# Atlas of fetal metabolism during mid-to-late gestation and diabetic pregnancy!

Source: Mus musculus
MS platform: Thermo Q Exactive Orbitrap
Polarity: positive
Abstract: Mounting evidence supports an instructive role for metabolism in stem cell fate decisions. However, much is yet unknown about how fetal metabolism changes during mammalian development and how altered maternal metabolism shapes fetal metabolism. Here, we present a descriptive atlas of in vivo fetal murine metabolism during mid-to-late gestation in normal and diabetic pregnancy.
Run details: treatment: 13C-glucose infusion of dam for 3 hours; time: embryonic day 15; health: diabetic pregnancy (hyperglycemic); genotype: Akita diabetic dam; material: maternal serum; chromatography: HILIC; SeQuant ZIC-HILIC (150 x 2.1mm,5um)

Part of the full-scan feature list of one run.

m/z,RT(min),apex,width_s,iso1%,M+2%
146.0434,9.61,3.7e5,25,-,-
429.9786,9.61,2.6e5,28,-,-
877.2802,9.61,2.6e5,41,-,-
73.5242,9.61,2.5e5,25,-,-
199.1800,9.61,1.5e5,38,-,-
915.2269,9.61,1.4e5,34,-,-
86.0591,9.61,1.3e5,19,-,-
101.0463,9.61,9.9e4,22,-,-
70.0645,9.61,9.0e4,22,-,-
73.5245,9.66,2.5e5,15,-,-
102.0506,9.66,1.7e5,22,-,-
91.2858,9.71,2.1e5,28,-,-
86.0593,9.71,1.7e5,13,-,-
292.8800,9.71,1.6e5,31,-,-
293.0164,9.77,2.5e5,25,-,-
473.0092,9.77,1.3e5,34,-,-
346.0087,9.82,2.2e5,38,-,-
136.0212,9.82,7.9e4,687,-,-
315.0596,9.87,1.5e5,26,-,-
212.0898,9.87,1.3e5,16,-,-
334.0815,9.87,1.1e5,86,-,-
472.0076,9.92,5.8e4,23,-,-
212.0605,9.98,8.2e4,48,-,-
878.2793,10.03,7.1e4,26,-,-
371.0743,10.08,1.7e5,66,-,-
314.9308,10.08,1.2e5,16,-,-
315.1369,10.08,1.1e5,26,-,-
212.0125,10.08,8.6e4,57,-,-
212.1272,10.08,8.2e4,26,-,-
616.1744,10.08,7.1e4,70,-,-
114.0549,10.08,5.2e4,29,-,-
230.1395,10.08,4.8e4,45,-,-
215.0937,10.08,4.1e4,32,-,-
186.1483,10.08,3.0e4,103,-,-
607.1695,10.14,2.5e5,38,24,-
156.0764,10.14,8.0e4,150,-,-
901.2323,10.14,6.7e4,23,-,-
120.0654,10.14,5.9e4,63,-,-
212.1740,10.14,4.4e4,13,-,-
899.2542,10.14,3.9e4,13,-,-
256.2624,10.14,3.0e4,23,-,-
367.1333,10.19,2.0e5,16,-,-
256.1642,10.19,7.7e4,96,-,-
163.0531,10.19,4.6e4,79,-,-
213.0936,10.19,3.8e4,42,-,-
144.0652,10.19,2.5e4,349,-,-
74.0969,10.19,2.1e4,150,-,-
293.1341,10.25,2.9e5,23,-,-
214.0983,10.25,6.5e4,38,-,-
112.0869,10.25,5.1e4,48,-,-
158.1171,10.25,3.6e4,395,-,-
313.1745,10.25,3.6e4,51,-,-
154.0439,10.25,2.9e4,25,-,-
199.1687,10.25,2.0e4,370,-,-
294.1588,10.30,6.9e4,22,-,-
137.9827,10.30,4.8e4,19,-,-
293.0059,10.30,3.5e4,32,-,-
820.0349,10.30,3.1e4,25,-,-
205.0853,10.30,2.9e4,79,-,-
781.9110,10.30,2.3e4,22,-,-
292.9700,10.35,3.2e5,19,-,-
309.0913,10.35,2.6e5,16,-,-
133.0274,10.35,1.2e5,16,-,-
523.0834,10.35,7.7e4,16,-,-
248.0211,10.35,7.5e4,16,-,-
293.9625,10.35,6.4e4,16,-,-
383.2158,10.35,3.5e4,76,-,-
100.0759,10.35,2.8e4,383,-,-
449.0747,10.35,2.8e4,22,-,-
228.2315,10.35,1.8e4,360,-,-
371.0191,10.41,7.7e4,35,-,-
212.0861,10.41,4.1e4,22,-,-
217.1064,10.41,3.9e4,106,-,-
429.0100,10.41,3.3e4,19,-,-
444.0299,10.41,3.2e4,22,-,-
252.9766,10.41,3.1e4,16,-,-
629.1024,10.41,3.0e4,29,-,-
388.0452,10.41,2.5e4,19,-,-
228.1952,10.41,2.5e4,86,-,-
206.0663,10.41,2.3e4,90,-,-
125.0707,10.41,2.3e4,41,-,-
727.1168,10.46,7.9e4,25,25,-
435.0275,10.46,5.7e4,22,-,-
283.2811,10.46,4.7e4,89,-,-
315.1445,10.46,4.7e4,47,-,-
132.1016,10.46,4.6e4,99,-,-
195.1221,10.46,2.9e4,94,-,-
318.0577,10.46,2.9e4,54,-,-
133.0783,10.46,2.0e4,41,-,-
451.0017,10.46,1.9e4,16,-,-
192.1590,10.46,1.7e4,67,-,-
139.1114,10.46,1.4e4,357,-,-
293.0211,10.51,7.0e4,25,-,-
142.9381,10.51,3.0e4,19,-,-
240.1416,10.51,3.0e4,86,-,-
160.0963,10.51,2.0e4,344,-,-
346.0190,10.51,1.7e4,50,-,-
171.1375,10.51,1.5e4,22,-,-
192.0496,10.56,4.9e4,48,-,-
164.1276,10.56,3.9e4,22,-,-
175.1436,10.56,3.4e4,22,-,-
212.0153,10.56,3.0e4,22,-,-
293.1815,10.56,2.5e4,28,-,-
213.1590,10.56,1.7e4,350,-,-
204.1223,10.56,1.3e4,60,-,-
266.9653,10.62,7.4e4,25,-,-
315.2246,10.62,7.4e4,51,-,-
175.0232,10.62,7.3e4,16,-,-
176.9609,10.62,3.4e4,28,-,-
228.1223,10.62,2.8e4,98,-,-
526.1073,10.62,2.2e4,16,-,-
210.1417,10.62,2.1e4,13,-,-
157.0127,10.62,1.7e4,13,-,-
673.2266,10.62,1.7e4,28,-,-
193.0338,10.67,2.6e5,16,-,-
293.0364,10.67,2.2e5,16,-,-
147.0283,10.67,1.4e5,16,19,-
230.9895,10.67,1.3e5,16,23,-
213.0704,10.67,1.3e5,16,21,-
218.0256,10.67,7.6e4,16,-,-
122.0269,10.67,7.5e4,99,-,-
194.0371,10.67,6.5e4,13,-,-
139.0021,10.67,4.6e4,13,-,-
129.0180,10.67,4.0e4,13,-,-
283.9920,10.67,3.7e4,22,-,-
334.9638,10.67,3.0e4,16,-,-
307.1131,10.67,2.9e4,31,-,-
523.0695,10.67,2.7e4,19,-,-
269.9762,10.67,2.3e4,31,-,-
543.1337,10.67,2.1e4,12,-,-
268.0649,10.67,2.0e4,13,-,-
208.1901,10.67,1.9e4,347,-,-
193.9875,10.67,1.5e4,19,-,-
288.9481,10.67,1.5e4,13,-,-
172.0963,10.67,1.3e4,81,-,-
308.0902,10.72,5.2e4,86,-,-
429.0229,10.72,4.3e4,12,-,-
529.0872,10.72,3.6e4,38,36,-
434.3328,10.72,2.0e4,70,-,-
153.1270,10.72,1.6e4,347,-,-
415.0313,10.72,1.5e4,32,-,-
236.9974,10.78,5.9e4,22,-,-
133.1366,10.78,2.9e4,34,-,-
253.0458,10.78,1.6e4,12,-,-
168.0684,10.78,1.4e4,169,-,-
155.0786,10.82,7.3e4,19,-,-
509.1707,10.82,7.0e4,22,19,-
545.1349,10.82,2.5e4,19,-,-
347.1044,10.82,2.3e4,12,-,-
116.0375,10.82,1.4e4,12,-,-
116.0566,10.82,1.1e4,12,-,-
115.0865,10.88,3.3e5,22,8,-
344.1837,10.88,1.0e5,22,15,-
177.0865,10.88,4.9e4,25,-,-
163.1072,10.88,3.6e4,25,-,-
134.0939,10.88,2.9e4,19,-,-
136.1068,10.88,2.9e4,15,-,-
531.1519,10.88,1.8e4,12,-,-
315.1497,10.88,1.5e4,45,-,-
101.0711,10.88,9.1e3,69,-,-
315.1352,10.93,7.0e4,28,-,-
717.2753,10.93,2.8e4,28,-,-
741.2325,10.93,1.9e4,19,-,-
609.1441,10.98,3.0e4,66,-,-
645.1245,10.98,2.9e4,34,-,-
636.2722,10.98,1.2e4,13,-,-
292.9584,11.03,1.6e5,22,-,-
102.0547,11.03,8.8e4,22,-,-
315.0126,11.03,6.0e4,44,-,-
293.1433,11.03,5.1e4,13,-,-
722.0676,11.03,3.5e4,32,-,-
901.2336,11.03,2.7e4,19,-,-
315.0483,11.03,2.3e4,28,-,-
899.2544,11.03,2.0e4,19,-,-
877.2741,11.03,1.9e4,16,-,-
212.0860,11.03,1.6e4,53,-,-
212.1485,11.03,1.4e4,62,-,-
133.0816,11.03,1.4e4,22,-,-
299.1047,11.03,1.2e4,32,-,-
921.2381,11.03,1.2e4,22,-,-
188.1753,11.03,1.2e4,29,-,-
401.2461,11.03,1.1e4,48,-,-
212.0728,11.03,1.1e4,16,-,-
111.0553,11.03,1.0e4,66,-,-
244.1897,11.03,9.5e3,59,-,-
293.0458,11.09,3.1e5,16,11,-
293.2259,11.09,2.3e5,19,16,-
607.1689,11.09,2.1e5,25,25,5
189.1341,11.09,1.9e5,25,8,-
629.1503,11.09,1.9e5,32,24,6
585.1863,11.09,1.5e5,22,25,-
315.0221,11.09,8.2e4,19,-,-
315.0632,11.09,7.3e4,44,-,-
315.0976,11.09,7.2e4,60,-,-
315.2225,11.09,6.7e4,22,-,-
526.1659,11.09,5.7e4,63,-,-
172.1520,11.09,3.4e4,399,-,-
915.2254,11.09,2.5e4,19,-,-
162.0756,11.09,2.2e4,357,-,-
227.2112,11.09,1.3e4,65,-,-
167.1063,11.09,9.5e3,46,-,-
244.1170,11.09,9.3e3,43,-,-
157.0967,11.09,9.0e3,59,-,-
293.0373,11.14,1.6e5,16,-,-
315.1390,11.14,1.1e5,44,11,-
314.9265,11.14,8.5e4,13,11,-
404.1735,11.14,5.1e4,32,-,-
393.0554,11.14,3.5e4,35,-,-
523.9960,11.14,3.1e4,16,-,-
818.2535,11.14,2.2e4,28,-,-
190.0493,11.14,1.5e4,331,-,-
354.0389,11.14,1.4e4,34,-,-
220.1816,11.14,1.3e4,38,-,-
168.1226,11.14,1.2e4,62,-,-
191.1273,11.14,9.4e3,39,-,-
453.2173,11.19,2.7e5,16,19,-
172.1156,11.19,5.8e4,359,-,-
161.1813,11.19,3.2e4,26,-,-
315.1031,11.19,3.0e4,38,-,-
469.1911,11.19,2.7e4,25,-,-
256.2625,11.19,2.6e4,373,-,-
161.1075,11.19,2.3e4,16,-,-
318.0867,11.19,2.1e4,51,-,-
205.1178,11.19,1.8e4,22,-,-
745.3058,11.19,1.5e4,13,-,-
631.1259,11.19,1.2e4,38,-,-
223.0957,11.19,1.1e4,62,-,-
173.1361,11.19,1.0e4,76,-,-
372.2148,11.24,8.6e4,19,14,-
333.0498,11.24,4.7e4,60,-,-
144.1015,11.24,2.5e4,39,-,-
475.1992,11.24,2.3e4,16,-,-
315.0052,11.24,2.1e4,22,-,-
315.1200,11.24,1.7e4,35,-,-
115.0754,11.24,1.0e4,46,-,-
117.1022,11.24,7.9e3,34,-,-
337.0603,11.30,2.0e5,36,10,-
353.0345,11.30,3.2e4,32,-,-
161.1044,11.30,2.5e4,26,-,-
162.1251,11.30,2.1e4,19,-,-
651.1321,11.30,2.0e4,22,-,-
339.0364,11.30,1.8e4,48,-,-
160.0752,11.35,3.0e5,53,10,-
183.1099,11.35,7.6e4,26,-,-
435.0380,11.35,3.1e4,23,-,-
359.0422,11.35,3.0e4,26,-,-
315.0935,11.35,2.7e4,17,-,-
205.0918,11.35,2.0e4,24,-,-
375.1359,11.35,1.3e4,20,-,-
184.1328,11.35,8.5e3,27,-,-
128.1069,11.35,8.3e3,37,-,-
250.0372,11.41,3.8e4,20,-,-
297.9604,11.41,8.8e3,24,-,-
148.0600,11.41,8.3e3,24,-,-
177.0606,11.41,8.2e3,21,-,-
193.9876,11.41,7.7e3,21,-,-
492.9864,11.41,7.6e3,24,-,-
252.9711,11.46,1.2e4,38,-,-
218.0256,11.46,1.2e4,24,-,-
288.9475,11.46,6.1e3,17,-,-
165.1130,11.46,5.8e3,24,-,-
236.9974,11.52,7.3e4,31,26,12
176.9610,11.52,1.5e4,27,-,-
258.9791,11.52,1.5e4,21,-,-
158.9216,11.52,1.4e4,24,-,-
391.9592,11.52,1.2e4,24,-,-
334.9738,11.52,6.3e3,24,-,-
218.1381,11.52,5.5e3,24,-,-
142.9478,11.58,1.0e5,24,-,-
128.9533,11.58,4.4e4,24,-,-
164.9296,11.58,3.7e4,24,-,-
220.9246,11.58,2.7e4,24,-,-
144.9271,11.58,2.4e4,24,-,-
142.9383,11.58,2.0e4,24,-,-
238.0913,11.58,1.8e4,21,-,-
198.9429,11.58,1.8e4,24,-,-
256.0581,11.58,1.3e4,24,-,-
428.2739,11.58,1.3e4,45,-,-
396.9144,11.58,1.2e4,21,-,-
313.9822,11.58,1.0e4,24,-,-
164.9201,11.58,8.6e3,18,-,-
380.8929,11.58,8.5e3,14,-,-
302.9159,11.58,8.2e3,17,-,-
240.9241,11.58,7.7e3,17,-,-
180.9034,11.58,7.7e3,17,-,-
154.0493,11.58,7.4e3,14,-,-
242.9064,11.58,5.8e3,14,-,-
295.9716,11.58,5.6e3,14,-,-
356.9555,11.58,4.9e3,14,-,-
186.1119,11.58,4.8e3,14,-,-
257.1521,11.64,1.3e5,58,-,-
284.1958,11.64,5.8e4,31,14,-
193.0942,11.64,3.0e4,34,-,-
168.9456,11.64,1.4e4,24,-,-
322.9087,11.64,1.1e4,18,-,-
216.1700,11.64,9.8e3,18,-,-
262.9060,11.64,8.6e3,14,-,-
413.1174,11.64,8.6e3,18,-,-
354.0347,11.64,7.7e3,18,-,-
197.0164,11.64,7.6e3,28,-,-
339.2629,11.64,6.6e3,18,-,-
158.0961,11.64,6.5e3,21,-,-
238.1792,11.64,5.0e3,14,-,-
137.0879,11.70,1.3e4,38,-,-
236.0724,11.70,9.3e3,34,-,-
190.1433,11.70,4.3e3,14,-,-
84.0811,11.75,4.6e4,11,-,-
231.0684,11.75,3.0e4,14,-,-
325.1591,11.75,2.1e4,31,-,-
311.0342,11.75,1.4e4,14,-,-
267.0613,11.81,3.0e4,37,-,-
345.0473,11.81,1.7e4,37,-,-
388.1882,11.81,9.6e3,21,-,-
289.0523,11.87,4.1e4,47,-,-
130.1248,11.87,3.6e4,30,-,-
279.2015,11.87,2.4e4,30,-,-
204.1336,11.87,2.2e4,31,-,-
169.1525,11.87,2.0e4,40,-,-
527.2492,11.87,1.9e4,34,-,-
375.1364,11.87,1.8e4,30,-,-
457.1393,11.87,1.4e4,27,-,-
113.0597,11.87,1.2e4,54,-,-
191.0760,11.92,3.7e5,50,-,-
147.1291,11.92,2.6e5,20,-,-
147.1571,11.92,2.2e5,17,19,-
147.1003,11.92,1.7e5,30,-,-
147.1358,11.92,1.6e5,20,-,-
147.1261,11.92,1.6e5,24,-,-
147.1219,11.92,1.3e5,20,-,-
246.1802,11.92,1.1e5,24,17,-
359.1625,11.92,9.1e4,37,-,-
361.1201,11.92,8.3e4,37,32,17
148.0673,11.92,5.7e4,27,-,-
130.0705,11.92,5.4e4,24,-,-
439.2014,11.92,3.9e4,27,-,-
435.1579,11.92,3.8e4,34,-,-
413.1764,11.92,3.5e4,17,-,-
74.0236,11.92,3.2e4,20,-,-
347.0726,11.92,2.8e4,44,-,-
293.1608,11.92,2.6e4,24,-,-
555.1332,11.92,2.6e4,34,-,-
169.0699,11.92,2.5e4,37,-,-
169.0866,11.92,2.2e4,34,-,-
225.0893,11.92,2.0e4,37,-,-
380.1806,11.92,1.9e4,34,-,-
101.1074,11.92,1.9e4,20,-,-
515.1593,11.92,1.8e4,30,-,-
474.1707,11.92,1.7e4,24,-,-
529.2067,11.92,1.6e4,24,-,-
289.0429,11.92,1.3e4,31,-,-
385.2426,11.92,1.3e4,27,-,-
166.0855,11.92,1.2e4,24,-,-
84.0811,11.99,3.1e5,24,4,-
337.1806,11.99,2.5e5,30,12,-
185.0680,11.99,2.4e5,30,6,8
129.1020,11.99,2.4e5,24,16,-
391.1836,11.99,1.0e5,27,18,-
207.0499,11.99,5.4e4,47,-,-
483.2859,11.99,3.9e4,20,-,-
112.0756,11.99,3.8e4,20,-,-
609.3847,11.99,3.3e4,17,-,-
447.0317,11.99,2.9e4,44,-,-
102.0915,11.99,2.7e4,366,-,-
505.2671,11.99,2.1e4,24,-,-
463.2794,11.99,2.1e4,20,-,-
631.3656,11.99,2.0e4,13,-,-
273.0672,11.99,1.9e4,37,-,-
331.1724,11.99,1.7e4,27,-,-
111.0917,11.99,1.1e4,17,-,-
290.2678,11.99,1.1e4,316,-,-
142.1223,11.99,1.1e4,27,-,-
90.0916,11.99,1.0e4,70,-,-
147.1202,12.04,1.7e5,27,18,58
267.0704,12.04,7.3e4,41,-,-
174.1232,12.04,7.0e4,20,-,-
130.0466,12.04,6.1e4,24,-,-
475.1674,12.04,5.7e4,34,26,-
413.1634,12.04,4.3e4,34,-,-
130.0687,12.04,4.0e4,20,-,-
340.1885,12.04,3.4e4,30,-,-
212.0142,12.04,3.2e4,27,-,-
169.1177,12.04,3.0e4,24,-,-
317.2168,12.04,2.6e4,34,-,-
169.0361,12.04,2.6e4,30,-,-
493.1775,12.04,2.5e4,20,-,-
131.0830,12.04,2.2e4,24,-,-
397.1902,12.04,2.1e4,17,-,-
335.1855,12.04,1.5e4,20,-,-
170.0910,12.04,1.3e4,34,-,-
353.1546,12.04,1.3e4,27,-,-
84.0786,12.04,1.3e4,20,-,-
501.1641,12.04,1.3e4,20,-,-
431.0102,12.04,1.3e4,37,-,-
369.0547,12.09,3.7e4,47,-,-
383.1019,12.09,2.8e4,41,-,-
169.0717,12.09,2.0e4,27,-,-
497.1489,12.09,1.3e4,20,-,-
258.1554,12.09,1.2e4,51,-,-
615.1183,12.09,9.9e3,24,-,-
351.0440,12.15,1.9e4,40,-,-
